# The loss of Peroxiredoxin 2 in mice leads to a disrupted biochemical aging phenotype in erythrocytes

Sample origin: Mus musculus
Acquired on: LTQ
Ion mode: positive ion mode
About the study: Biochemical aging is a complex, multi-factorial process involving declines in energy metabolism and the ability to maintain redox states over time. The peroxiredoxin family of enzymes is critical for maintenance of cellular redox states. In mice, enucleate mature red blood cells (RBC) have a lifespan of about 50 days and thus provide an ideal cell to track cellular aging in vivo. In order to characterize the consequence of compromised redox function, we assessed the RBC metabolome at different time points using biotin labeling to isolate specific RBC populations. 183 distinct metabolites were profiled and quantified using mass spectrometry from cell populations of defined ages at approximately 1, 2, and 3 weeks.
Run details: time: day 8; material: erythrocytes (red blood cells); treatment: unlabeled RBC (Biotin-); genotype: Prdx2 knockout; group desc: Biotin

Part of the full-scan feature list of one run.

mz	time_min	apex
303.9	1.13	1.2e5
150.1	1.14	7.0e5
151.1	1.14	1.7e5
308.1	1.16	2.0e7
614.7	1.16	1.5e6
921.7	1.16	4.6e5
114.2	1.16	3.2e5
123.1	1.17	5.7e6
137.1	1.18	6.4e5
664.0	1.24	9.2e5
262.1	1.26	2.7e5
248.2	1.26	1.6e5
202.2	1.27	3.1e5
209.9	1.27	9.5e4
124.1	1.30	1.4e6
129.1	1.30	1.1e5
107.1	1.31	1.0e6
138.9	1.31	6.6e5
130.1	1.31	3.1e5
147.0	1.31	1.8e5
307.2	1.35	2.3e7
186.1	1.35	1.1e7
613.2	1.35	7.8e6
185.2	1.35	6.0e5
918.7	1.35	2.4e5
182.1	1.35	2.2e5
388.2	1.39	1.5e5
124.1	1.39	1.3e5
218.1	1.42	1.1e6
322.1	1.44	1.2e5
132.1	1.46	6.7e5
138.2	1.50	1.2e5
135.1	1.51	4.1e7
268.9	1.51	1.2e6
268.3	1.51	3.7e5
528.9	1.51	1.6e5
132.1	1.52	1.0e6
262.2	1.53	1.1e5
126.1	1.55	1.9e5
169.1	1.61	1.1e5
152.1	1.63	1.1e5
182.1	1.65	1.4e5
168.1	1.66	1.2e5
191.1	1.70	1.0e5
191.1	1.79	1.7e5
232.1	1.84	1.5e5
174.1	1.86	2.8e7
346.9	1.86	8.4e5
346.0	1.86	1.7e5
172.3	1.86	1.5e5
247.1	1.87	9.4e4
166.1	1.88	7.6e5
100.1	1.90	1.6e5
195.1	1.93	1.1e5
226.0	1.99	2.0e5
212.0	1.99	1.2e5
231.1	1.99	1.1e5
195.9	2.00	1.3e5
220.1	2.04	3.4e5
205.1	2.08	1.4e5
279.9	2.14	1.4e5
129.0	2.18	1.2e5
210.1	2.22	2.4e7
419.0	2.22	1.3e6
298.1	2.24	1.0e5
205.1	2.25	2.2e5
270.0	2.27	2.1e5
316.2	2.27	9.6e4
240.0	2.30	1.2e5
130.2	2.31	1.3e6
124.1	2.35	9.7e4
114.1	2.49	7.4e5
314.1	2.50	2.0e5
198.1	2.57	1.1e5
197.0	2.58	2.9e5
261.1	2.59	9.8e4
169.1	2.60	4.2e6
186.0	2.60	1.9e6
170.1	2.60	1.1e6
186.9	2.60	5.6e5
191.1	2.60	3.4e5
358.9	2.60	2.3e5
336.8	2.60	1.7e5
192.1	2.60	1.1e5
359.9	2.60	1.0e5
168.2	2.61	8.6e5
352.9	2.61	1.3e5
201.9	2.62	2.6e6
207.1	2.62	4.0e5
390.9	2.62	3.8e5
384.8	2.62	3.0e5
185.1	2.63	9.3e6
368.8	2.63	2.7e6
385.7	2.63	5.0e5
368.0	2.63	5.0e5
605.8	2.63	9.4e4
201.3	2.63	7.2e5
184.2	2.63	4.9e5
367.7	2.63	3.2e5
457.1	2.64	8.6e5
